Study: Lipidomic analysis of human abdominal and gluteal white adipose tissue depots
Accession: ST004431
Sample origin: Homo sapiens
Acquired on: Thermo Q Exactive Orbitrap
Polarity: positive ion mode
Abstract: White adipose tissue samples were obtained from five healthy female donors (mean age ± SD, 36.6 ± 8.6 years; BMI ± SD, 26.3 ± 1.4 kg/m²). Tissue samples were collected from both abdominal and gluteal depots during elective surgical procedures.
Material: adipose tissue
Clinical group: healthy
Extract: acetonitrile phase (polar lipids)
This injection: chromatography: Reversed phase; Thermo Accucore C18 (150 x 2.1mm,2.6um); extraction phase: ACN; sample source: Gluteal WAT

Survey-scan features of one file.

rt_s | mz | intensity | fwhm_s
590 | 601.5242 | 6.9e4 | 24
593 | 769.5939 | 3.1e5 | 30
593 | 510.4889 | 3.0e5 | 11
593 | 255.1594 | 9.8e4 | 94
593 | 432.2815 | 9.6e4 | 449
593 | 644.4950 | 8.8e4 | 70
593 | 628.4996 | 8.2e4 | 41
593 | 866.7803 | 8.2e4 | 75
593 | 362.2908 | 7.2e4 | 158
593 | 429.2613 | 6.4e4 | 153
596 | 385.3469 | 3.4e5 | 11
596 | 779.5793 | 1.6e5 | 49
596 | 626.5371 | 1.0e5 | 86
598 | 751.5729 | 4.2e5 | 16
598 | 518.4939 | 4.1e5 | 11
598 | 942.5432 | 2.7e5 | 19
598 | 785.5278 | 2.6e5 | 19
598 | 439.3153 | 1.5e5 | 182
598 | 757.0553 | 1.1e5 | 16
598 | 328.2483 | 1.1e5 | 78
598 | 339.2896 | 9.2e4 | 19
598 | 561.3645 | 8.4e4 | 16
598 | 263.2372 | 7.4e4 | 22
601 | 793.0519 | 4.1e5 | 13
601 | 891.5463 | 3.5e5 | 13
601 | 840.5135 | 3.3e5 | 27
601 | 878.5211 | 2.7e5 | 19
601 | 806.0612 | 2.4e5 | 19
601 | 807.0665 | 2.3e5 | 19
601 | 776.5533 | 1.1e5 | 16
601 | 265.1805 | 1.1e5 | 449
601 | 268.1994 | 8.6e4 | 260
601 | 571.9308 | 6.8e4 | 22
604 | 836.5432 | 4.6e5 | 14
604 | 522.5982 | 4.2e5 | 19
604 | 768.0472 | 3.9e5 | 16
604 | 784.6607 | 3.6e5 | 30
604 | 864.5178 | 3.6e5 | 13
604 | 984.5136 | 3.3e5 | 16
604 | 900.5037 | 2.8e5 | 16
